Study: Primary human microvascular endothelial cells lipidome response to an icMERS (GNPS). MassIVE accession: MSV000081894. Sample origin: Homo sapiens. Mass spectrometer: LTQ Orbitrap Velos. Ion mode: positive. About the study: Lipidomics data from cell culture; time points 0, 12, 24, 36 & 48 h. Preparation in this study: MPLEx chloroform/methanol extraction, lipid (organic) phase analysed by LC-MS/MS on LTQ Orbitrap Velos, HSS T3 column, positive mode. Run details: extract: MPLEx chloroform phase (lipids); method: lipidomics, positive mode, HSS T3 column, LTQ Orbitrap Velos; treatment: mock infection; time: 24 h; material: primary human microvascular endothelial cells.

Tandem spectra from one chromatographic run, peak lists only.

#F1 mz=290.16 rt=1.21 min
# abundant [above 50% of base peak]
273.150
# less abundant [10-50%]
169.154, 227.152, 272.206
# low abundance [below 10%]
99.113, 185.005, 187.109, 192.936, 212.749, 228.219, 245.157, 246.126, 255.250, 263.170

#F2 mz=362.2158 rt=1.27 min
# abundant [above 50% of base peak]
345.192
# less abundant [10-50%]
99.109, 113.053, 123.149, 157.180, 232.207, 292.205, 299.190, 317.277, 344.424
# low abundance [below 10%]
93.123, 137.140, 141.047, 190.944

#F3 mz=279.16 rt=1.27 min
# abundant [above 50% of base peak]
149.023
# less abundant [10-50%]
115.099, 121.100, 155.102, 174.027
# low abundance [below 10%]
95.043

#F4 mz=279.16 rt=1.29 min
# abundant [above 50% of base peak]
205.093
# less abundant [10-50%]
149.134, 261.154
# low abundance [below 10%]
109.073, 164.990, 167.131, 181.017, 203.807, 219.123, 221.161, 233.202, 235.101, 243.120, 262.057

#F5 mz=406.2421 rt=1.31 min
# abundant [above 50% of base peak]
276.127, 389.173
# less abundant [10-50%]
97.135, 99.055, 112.997, 163.205, 325.188, 332.295, 343.276, 346.402, 347.145, 361.224, 362.662, 388.179

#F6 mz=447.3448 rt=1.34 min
# abundant [above 50% of base peak]
141.077, 289.107
# less abundant [10-50%]
85.083, 307.177, 429.263, 431.244
# low abundance [below 10%]
149.045, 317.163, 358.993, 387.240, 389.113, 402.255, 412.258, 430.313

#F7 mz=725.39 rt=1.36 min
# abundant [above 50% of base peak]
708.380
# less abundant [10-50%]
333.310, 339.964, 643.057, 663.250, 676.225, 707.148
# low abundance [below 10%]
192.182, 278.182, 436.462, 537.456, 540.409, 667.053, 693.774

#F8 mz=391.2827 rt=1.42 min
# abundant [above 50% of base peak]
149.017, 279.138
# less abundant [10-50%]
113.146, 167.049, 261.041, 373.316, 374.325
# low abundance [below 10%]
219.229, 237.133, 284.329, 331.216, 345.143, 346.281, 355.159

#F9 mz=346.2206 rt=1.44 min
# abundant [above 50% of base peak]
329.221
# less abundant [10-50%]
123.163, 301.240, 311.052, 328.152
# low abundance [below 10%]
113.126, 143.086, 185.210, 193.045, 210.848, 247.225, 283.173, 287.116, 295.128

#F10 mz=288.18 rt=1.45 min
# abundant [above 50% of base peak]
106.086
# less abundant [10-50%]
227.200
# low abundance [below 10%]
111.970, 134.178, 147.051, 176.021, 234.988, 265.134

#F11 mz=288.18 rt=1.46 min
# abundant [above 50% of base peak]
106.103, 271.124
# less abundant [10-50%]
123.151, 227.265, 243.295, 253.246, 270.189
# low abundance [below 10%]
97.054, 101.093, 121.160, 125.134, 157.023, 175.136, 225.065

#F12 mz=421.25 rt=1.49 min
# abundant [above 50% of base peak]
376.313, 403.273
# less abundant [10-50%]
217.182, 227.100, 256.187, 291.234, 323.040, 347.262, 361.130, 377.015, 386.330, 404.311
# low abundance [below 10%]
358.104, 404.932

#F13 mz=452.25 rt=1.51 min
# abundant [above 50% of base peak]
434.116, 435.027
# less abundant [10-50%]
99.070, 101.046, 111.145, 169.207, 235.118, 248.112, 354.114, 376.124, 392.195, 394.303, 407.063, 417.149

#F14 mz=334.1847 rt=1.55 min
# abundant [above 50% of base peak]
316.124, 317.149
# less abundant [10-50%]
109.125, 113.064, 115.095, 149.145, 153.086, 169.150, 204.045, 257.198, 283.213, 289.274, 290.851, 299.132

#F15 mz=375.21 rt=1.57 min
# abundant [above 50% of base peak]
357.133, 358.205
# less abundant [10-50%]
187.148, 247.095, 261.219, 277.271, 293.226, 294.170, 313.212, 316.297, 330.307, 331.164, 340.324, 359.035

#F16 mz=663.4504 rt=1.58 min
# abundant [above 50% of base peak]
495.263, 551.326
# less abundant [10-50%]
439.201, 607.388
# low abundance [below 10%]
663.453

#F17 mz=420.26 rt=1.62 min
# abundant [above 50% of base peak]
402.407, 403.267
# less abundant [10-50%]
97.104, 98.907, 113.153, 141.016, 157.115, 290.306, 316.385, 339.177, 357.279, 375.258, 376.204, 385.289

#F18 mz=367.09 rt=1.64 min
# abundant [above 50% of base peak]
308.996
# less abundant [10-50%]
307.118, 340.178, 349.294
# low abundance [below 10%]
137.106, 181.121, 223.121, 289.352, 304.119, 305.323, 309.841, 321.234, 322.893, 350.345

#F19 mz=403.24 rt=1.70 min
# abundant [above 50% of base peak]
385.153, 386.254
# less abundant [10-50%]
211.164, 271.072, 283.199, 295.364, 297.105, 301.133, 305.080, 315.252, 318.975, 329.261, 358.390, 376.836

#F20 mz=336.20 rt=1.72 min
# abundant [above 50% of base peak]
318.340
# less abundant [10-50%]
95.081, 123.140, 155.187, 185.235, 280.335, 290.056, 291.131, 300.227, 319.325
# low abundance [below 10%]
129.122, 131.042, 205.025, 334.118

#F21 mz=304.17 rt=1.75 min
# abundant [above 50% of base peak]
287.221
# less abundant [10-50%]
97.125, 109.139, 241.204, 259.307, 269.257, 286.224
# low abundance [below 10%]
153.041, 169.195, 190.969, 229.235, 239.039, 245.954, 258.322

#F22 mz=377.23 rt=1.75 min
# abundant [above 50% of base peak]
202.177, 236.091, 240.094, 252.048, 268.027, 350.039

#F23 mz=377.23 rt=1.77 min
# abundant [above 50% of base peak]
359.220
# less abundant [10-50%]
207.050, 259.922, 273.109, 279.006, 303.223, 314.290, 317.924, 319.056, 328.274, 333.045, 342.297, 345.165, 360.315

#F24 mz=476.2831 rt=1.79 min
# abundant [above 50% of base peak]
459.098, 460.245
# less abundant [10-50%]
231.162, 275.168, 291.322, 347.243, 379.140, 392.938, 417.026, 419.379, 432.014, 433.167, 433.985, 441.289

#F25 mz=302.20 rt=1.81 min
# abundant [above 50% of base peak]
285.108
# less abundant [10-50%]
257.096, 259.239, 267.216
# low abundance [below 10%]
123.126, 127.089, 157.154, 188.194, 225.225, 227.267, 244.212, 251.224, 257.874, 283.946

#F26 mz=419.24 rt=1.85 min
# abundant [above 50% of base peak]
275.155, 293.108, 401.394
# less abundant [10-50%]
113.135, 265.294, 321.089, 324.002, 357.202, 359.050, 373.289, 374.250, 375.065, 400.749, 402.352

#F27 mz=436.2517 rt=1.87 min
# abundant [above 50% of base peak]
391.325, 418.427
# less abundant [10-50%]
113.105, 123.084, 157.126, 169.137, 281.068, 306.227, 373.023, 377.157, 378.710, 390.682, 401.306, 419.223

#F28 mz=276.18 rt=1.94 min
# abundant [above 50% of base peak]
259.120
# less abundant [10-50%]
234.834, 241.061, 258.209
# low abundance [below 10%]
123.138, 143.105, 155.169, 165.078, 169.074, 171.044, 185.106, 216.168, 219.139, 248.104

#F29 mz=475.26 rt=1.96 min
# abundant [above 50% of base peak]
419.325, 458.207
# less abundant [10-50%]
255.111, 273.230, 293.150, 312.368, 371.081, 377.192, 387.195, 415.288, 430.038, 440.230, 457.159, 459.249

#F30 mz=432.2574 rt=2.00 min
# abundant [above 50% of base peak]
415.198, 416.223
# less abundant [10-50%]
275.065, 289.241, 313.168, 320.997, 323.003, 329.259, 342.376, 370.429, 373.426, 375.310, 388.257, 398.281

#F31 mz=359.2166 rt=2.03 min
# abundant [above 50% of base peak]
314.177, 314.940, 341.024, 342.101
# less abundant [10-50%]
90.926, 227.113, 241.045, 244.251, 271.205, 273.108, 301.142, 303.256, 313.341, 317.117

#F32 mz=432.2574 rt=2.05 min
# abundant [above 50% of base peak]
415.273
# less abundant [10-50%]
167.061, 169.103, 302.298, 369.358, 387.234, 397.269, 414.439
# low abundance [below 10%]
99.018, 123.074, 157.132, 355.219, 413.715, 416.123

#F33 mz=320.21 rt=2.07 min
# abundant [above 50% of base peak]
303.210
# less abundant [10-50%]
97.121, 99.074, 115.064, 139.124, 157.169, 245.221, 257.125, 275.128, 278.260, 285.123, 302.351
# low abundance [below 10%]
111.104, 260.907

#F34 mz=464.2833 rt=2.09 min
# abundant [above 50% of base peak]
446.383, 447.270
# less abundant [10-50%]
99.071, 111.084, 165.117, 260.252, 334.363, 343.210, 401.273, 404.080, 405.328, 406.232, 419.197, 420.126

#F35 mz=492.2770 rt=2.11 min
# abundant [above 50% of base peak]
475.445
# less abundant [10-50%]
211.213, 253.258, 277.183, 306.994, 318.362, 373.194, 419.265, 430.345, 433.298, 448.489, 451.939, 457.381, 476.299

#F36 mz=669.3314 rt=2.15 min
# abundant [above 50% of base peak]
295.255, 652.333
# less abundant [10-50%]
339.960, 651.145
# low abundance [below 10%]
195.247, 277.347, 297.102, 422.199, 471.419, 606.715, 609.084, 611.601, 622.928, 626.023

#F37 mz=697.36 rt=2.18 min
# abundant [above 50% of base peak]
323.401, 680.310
# less abundant [10-50%]
305.283, 340.000, 512.596, 567.211, 568.927, 599.442, 679.048
# low abundance [below 10%]
267.069, 452.093, 635.283, 637.380, 688.945

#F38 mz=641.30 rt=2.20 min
# abundant [above 50% of base peak]
624.217
# less abundant [10-50%]
323.133, 340.106, 535.190, 553.438, 623.425
# low abundance [below 10%]
341.174, 355.281, 441.276, 468.185, 503.411, 555.302, 586.442, 597.199

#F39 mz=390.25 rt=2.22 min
# abundant [above 50% of base peak]
327.074, 345.252, 372.248, 373.215
# less abundant [10-50%]
113.057, 169.056, 219.067, 260.161, 306.236, 309.214, 330.358, 355.279
# low abundance [below 10%]
141.112, 285.238

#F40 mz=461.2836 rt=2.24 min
# abundant [above 50% of base peak]
443.131, 444.036
# less abundant [10-50%]
141.188, 255.085, 289.218, 303.298, 307.166, 331.237, 341.156, 363.213, 373.142, 398.313, 401.038, 416.478

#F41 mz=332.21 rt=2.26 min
# abundant [above 50% of base peak]
315.112
# less abundant [10-50%]
269.307, 287.085, 296.984, 314.045
# low abundance [below 10%]
99.134, 123.140, 127.049, 153.077, 171.196, 185.150, 197.096, 255.207, 286.214

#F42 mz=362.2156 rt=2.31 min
# abundant [above 50% of base peak]
345.238
# less abundant [10-50%]
99.108, 113.088, 115.076, 157.108, 232.209, 280.921, 299.258, 302.182, 317.224, 344.288
# low abundance [below 10%]
111.053, 181.199, 199.254

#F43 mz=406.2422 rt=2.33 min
# abundant [above 50% of base peak]
276.248, 361.011, 389.145
# less abundant [10-50%]
99.117, 111.040, 122.967, 157.189, 343.139, 346.153, 362.174, 371.168, 388.236, 391.295
# low abundance [below 10%]
323.124

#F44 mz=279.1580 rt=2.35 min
# abundant [above 50% of base peak]
205.071
# less abundant [10-50%]
149.098, 261.165
# low abundance [below 10%]
125.145, 167.144, 169.127, 187.186, 197.185, 203.249, 221.180, 233.143, 243.244, 251.093, 262.116

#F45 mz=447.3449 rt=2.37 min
# abundant [above 50% of base peak]
289.108
# less abundant [10-50%]
307.202, 429.231, 430.264
# low abundance [below 10%]
123.087, 149.079, 273.126, 317.370, 384.333, 387.188, 402.130, 403.160, 412.395, 431.166

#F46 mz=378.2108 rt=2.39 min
# abundant [above 50% of base peak]
361.228
# less abundant [10-50%]
123.004, 209.176, 263.143, 291.117, 318.285, 319.295, 333.243, 343.331, 344.118, 362.241, 370.866
# low abundance [below 10%]
114.975, 139.125

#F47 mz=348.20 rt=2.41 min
# abundant [above 50% of base peak]
313.178, 330.305, 331.206
# less abundant [10-50%]
99.035, 141.084, 171.046, 235.118, 243.140, 262.953, 267.280, 271.107, 272.989, 287.968, 303.112

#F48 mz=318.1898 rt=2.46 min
# abundant [above 50% of base peak]
301.152
# less abundant [10-50%]
97.097, 99.094, 111.053, 113.091, 115.090, 123.020, 157.144, 169.193, 255.230, 273.066, 283.139
# low abundance [below 10%]
183.192, 203.186

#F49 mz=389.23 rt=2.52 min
# abundant [above 50% of base peak]
371.302, 372.294
# less abundant [10-50%]
189.000, 228.194, 291.169, 304.123, 304.835, 326.357, 344.262, 352.863
# low abundance [below 10%]
233.240, 269.193, 329.110, 343.259

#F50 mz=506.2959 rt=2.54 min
# abundant [above 50% of base peak]
443.289, 487.913, 489.317
# less abundant [10-50%]
123.104, 157.197, 167.814, 171.026, 195.134, 376.455, 390.441, 432.337, 446.206, 461.282, 471.191

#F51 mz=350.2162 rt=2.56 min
# abundant [above 50% of base peak]
332.110, 333.134
# less abundant [10-50%]
99.130, 113.130, 189.107, 220.163, 232.073, 251.947, 253.080, 287.218, 305.090, 307.122, 314.282, 315.171

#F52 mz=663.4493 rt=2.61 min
# abundant [above 50% of base peak]
495.263, 551.326
# less abundant [10-50%]
439.202, 607.387
# low abundance [below 10%]
663.449

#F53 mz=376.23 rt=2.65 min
# abundant [above 50% of base peak]
359.183
# less abundant [10-50%]
99.100, 157.146, 246.304, 313.112, 331.194, 341.120, 358.334, 367.009, 367.694, 368.375
# low abundance [below 10%]
123.110, 169.095, 299.152

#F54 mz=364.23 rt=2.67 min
# abundant [above 50% of base peak]
262.110, 346.171, 347.228, 355.666
# less abundant [10-50%]
115.154, 123.071, 178.136, 203.127, 301.222, 304.238, 319.157, 322.197, 329.034, 356.289

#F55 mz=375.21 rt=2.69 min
# abundant [above 50% of base peak]
357.160, 358.222
# less abundant [10-50%]
277.228, 311.078, 312.237, 315.362, 330.368, 331.251, 339.229, 343.190
# low abundance [below 10%]
316.119, 334.339, 340.269, 367.302

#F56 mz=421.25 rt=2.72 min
# abundant [above 50% of base peak]
403.237
# less abundant [10-50%]
319.229, 377.204, 404.258, 412.152, 412.912
# low abundance [below 10%]
320.192, 337.287, 346.827, 360.187, 361.222, 375.233, 376.181, 385.313

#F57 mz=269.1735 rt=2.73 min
# abundant [above 50% of base peak]
165.163, 209.153, 269.174
# less abundant [10-50%]
95.085, 109.101, 123.116, 139.075, 151.148, 153.090, 163.148, 181.158, 205.158, 233.153, 251.163

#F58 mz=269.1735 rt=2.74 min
# abundant [above 50% of base peak]
251.185
# less abundant [10-50%]
205.184, 209.168, 223.185, 233.165
# low abundance [below 10%]
151.166, 163.136, 167.058, 177.118, 179.179, 181.143, 189.191, 195.111, 207.150

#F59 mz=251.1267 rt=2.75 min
# abundant [above 50% of base peak]
205.122, 233.116
# less abundant [10-50%]
149.059
# low abundance [below 10%]
123.080, 129.055, 205.157, 207.137, 223.976, 233.150, 241.987, 251.125

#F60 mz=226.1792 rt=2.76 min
# abundant [above 50% of base peak]
163.147, 180.174, 208.169, 226.179
# less abundant [10-50%]
95.085, 97.100, 107.085, 121.101, 173.132, 181.158, 198.184, 209.153
# low abundance [below 10%]
114.091, 124.112

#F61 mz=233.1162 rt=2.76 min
# abundant [above 50% of base peak]
149.059, 205.122
# less abundant [10-50%]
233.117
# low abundance [below 10%]
121.028, 177.090

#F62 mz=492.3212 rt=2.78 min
# abundant [above 50% of base peak]
363.170
# less abundant [10-50%]
307.108, 362.157, 418.220, 419.233
# low abundance [below 10%]
171.136, 222.199, 298.742, 361.153, 401.256, 417.214, 424.118, 474.280, 475.252

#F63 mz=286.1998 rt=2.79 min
# abundant [above 50% of base peak]
269.148
# less abundant [10-50%]
240.146, 268.173
# low abundance [below 10%]
168.203, 222.186, 224.249, 226.248, 229.170, 230.092, 239.104, 241.194, 244.150, 250.187, 269.937

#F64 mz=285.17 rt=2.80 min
# abundant [above 50% of base peak]
239.185, 267.173
# less abundant [10-50%]
221.172, 229.099
# low abundance [below 10%]
151.135, 155.154, 183.080, 193.138, 197.178, 203.169, 211.105, 223.210, 249.151, 268.180

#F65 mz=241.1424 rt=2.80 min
# abundant [above 50% of base peak]
177.127, 205.121, 223.132
# less abundant [10-50%]
125.059, 139.075, 149.132, 151.148, 153.054, 165.090, 167.070, 195.137, 241.142
# low abundance [below 10%]
97.101, 135.116

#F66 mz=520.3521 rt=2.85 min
# abundant [above 50% of base peak]
475.288
# less abundant [10-50%]
419.211, 503.348
# low abundance [below 10%]
473.960, 475.945, 502.386, 511.792

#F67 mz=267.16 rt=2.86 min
# abundant [above 50% of base peak]
249.125
# less abundant [10-50%]
136.042, 207.114, 221.181, 231.188
# low abundance [below 10%]
165.104, 179.064, 183.088, 193.122, 197.049, 203.067, 205.223, 211.080, 239.224

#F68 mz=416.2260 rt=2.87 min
# abundant [above 50% of base peak]
202.107, 216.142
# less abundant [10-50%]
123.095, 399.284
# low abundance [below 10%]
176.019, 284.241, 298.275, 359.141, 360.228, 361.255, 371.309, 381.362, 397.331, 398.298

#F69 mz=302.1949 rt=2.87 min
# abundant [above 50% of base peak]
302.195
# less abundant [10-50%]
102.091
# low abundance [below 10%]
99.044, 119.085, 123.116, 129.069, 129.926, 162.077, 202.107, 221.153, 236.810, 239.163, 267.159, 285.167

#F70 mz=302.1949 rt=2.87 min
# abundant [above 50% of base peak]
285.153
# less abundant [10-50%]
267.176, 284.224
# low abundance [below 10%]
102.114, 123.148, 157.106, 167.159, 202.159, 221.228, 225.148, 241.087, 249.220, 256.180, 257.246

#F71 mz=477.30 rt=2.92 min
# abundant [above 50% of base peak]
421.276
# less abundant [10-50%]
420.320, 468.827
# low abundance [below 10%]
340.370, 341.390, 363.148, 364.236, 365.232, 419.430, 459.365, 460.303

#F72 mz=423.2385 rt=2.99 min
# abundant [above 50% of base peak]
405.277
# less abundant [10-50%]
377.315, 387.365, 406.297, 415.402
# low abundance [below 10%]
123.106, 198.952, 311.157, 321.234, 363.273, 365.220, 367.249, 378.404, 391.294

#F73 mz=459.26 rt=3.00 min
# abundant [above 50% of base peak]
403.202
# less abundant [10-50%]
347.139, 459.264
# low abundance [below 10%]
133.085, 291.077

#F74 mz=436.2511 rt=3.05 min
# abundant [above 50% of base peak]
380.229, 418.287, 419.203, 427.464
# less abundant [10-50%]
97.108, 99.075, 101.062, 113.033, 123.009, 157.117, 379.298, 390.334, 391.299, 401.209

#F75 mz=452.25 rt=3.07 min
# abundant [above 50% of base peak]
435.372
# less abundant [10-50%]
99.045, 113.053, 407.337, 434.434, 443.700
# low abundance [below 10%]
97.085, 111.110, 123.091, 157.115, 396.117, 417.373, 418.284, 433.487

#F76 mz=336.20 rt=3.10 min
# abundant [above 50% of base peak]
318.195, 319.142
# less abundant [10-50%]
101.024, 115.127, 123.121, 169.130, 201.122, 222.263, 235.119, 251.079, 300.331, 301.226
# low abundance [below 10%]
243.279, 278.127

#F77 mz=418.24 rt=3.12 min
# abundant [above 50% of base peak]
401.210
# less abundant [10-50%]
97.025, 99.096, 111.137, 123.121, 157.146, 373.356, 383.149, 400.239, 409.995
# low abundance [below 10%]
113.137, 288.220, 341.192, 355.257

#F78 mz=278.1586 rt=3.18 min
# abundant [above 50% of base peak]
115.129, 204.148, 243.146, 260.194, 261.119
# less abundant [10-50%]
101.094, 125.154, 143.161, 169.192, 187.178, 214.978, 218.250, 250.162
# low abundance [below 10%]
232.122

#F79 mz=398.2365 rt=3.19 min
# abundant [above 50% of base peak]
363.158, 380.212, 381.178, 390.068
# less abundant [10-50%]
97.074, 160.137, 295.235, 329.153, 335.243, 353.304, 362.378
# low abundance [below 10%]
123.067, 227.198, 389.010

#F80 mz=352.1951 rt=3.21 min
# abundant [above 50% of base peak]
334.181
# less abundant [10-50%]
97.045, 99.096, 101.081, 113.056, 222.208, 289.174, 317.201, 335.152
# low abundance [below 10%]
115.120, 123.102, 131.089, 141.105, 278.290

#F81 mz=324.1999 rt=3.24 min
# abundant [above 50% of base peak]
306.226
# less abundant [10-50%]
279.125, 289.176, 296.365, 307.211, 316.144
# low abundance [below 10%]
95.129, 123.095, 222.239, 225.183, 278.297, 282.265, 292.098, 305.327

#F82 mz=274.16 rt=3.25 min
# abundant [above 50% of base peak]
239.127
# less abundant [10-50%]
111.080, 113.059, 169.122, 193.121, 211.132, 221.116, 257.137, 274.163
# low abundance [below 10%]
101.059, 109.064, 111.043, 183.137, 203.106

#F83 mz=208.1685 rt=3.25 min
# abundant [above 50% of base peak]
126.091, 180.174
# less abundant [10-50%]
98.096, 110.096, 124.112, 132.101, 138.127, 190.121
# low abundance [below 10%]
95.085, 96.080, 107.085, 121.101, 163.147, 190.158

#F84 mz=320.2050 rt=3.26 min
# abundant [above 50% of base peak]
302.245, 303.183
# less abundant [10-50%]
97.077, 99.110, 101.122, 113.077, 123.085, 127.167, 139.082, 185.138, 227.096, 235.128, 245.207, 285.196

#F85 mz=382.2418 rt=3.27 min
# abundant [above 50% of base peak]
364.257
# less abundant [10-50%]
327.003, 337.236, 365.198
# low abundance [below 10%]
97.052, 140.967, 241.281, 308.189, 319.211, 322.312, 323.998, 346.257, 347.264, 350.301

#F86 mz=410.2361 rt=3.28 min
# abundant [above 50% of base peak]
392.256
# less abundant [10-50%]
97.059, 123.054, 141.143, 329.153, 347.059, 365.273, 374.297, 391.412, 393.218
# low abundance [below 10%]
99.116, 115.006, 295.127, 375.157

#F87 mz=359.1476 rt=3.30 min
# abundant [above 50% of base peak]
251.117
# less abundant [10-50%]
91.091, 97.043, 127.019, 145.024, 249.070, 267.081, 341.153
# low abundance [below 10%]
105.025, 109.044, 129.042, 201.127, 219.094, 231.053

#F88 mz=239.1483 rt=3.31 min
# abundant [above 50% of base peak]
133.045, 221.100
# less abundant [10-50%]
89.071, 151.037, 177.079
# low abundance [below 10%]
111.069, 123.128, 169.083, 179.126, 181.107, 193.132, 195.200, 203.112, 211.192

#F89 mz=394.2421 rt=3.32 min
# abundant [above 50% of base peak]
318.206, 376.298, 377.187
# less abundant [10-50%]
99.129, 308.201, 359.204, 375.260
# low abundance [below 10%]
113.056, 123.067, 125.051, 209.222, 331.331, 349.273, 358.394

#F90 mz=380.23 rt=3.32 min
# abundant [above 50% of base peak]
268.175
# less abundant [10-50%]
335.214
# low abundance [below 10%]
97.064, 109.100, 119.085, 121.101, 123.080, 125.096, 131.068, 226.128, 334.212, 348.268, 362.234, 362.316

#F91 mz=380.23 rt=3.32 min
# abundant [above 50% of base peak]
362.288
# less abundant [10-50%]
268.214, 334.377, 335.296, 345.205, 348.252, 363.300
# low abundance [below 10%]
97.109, 99.083, 320.174, 322.318, 344.396, 352.392, 371.757
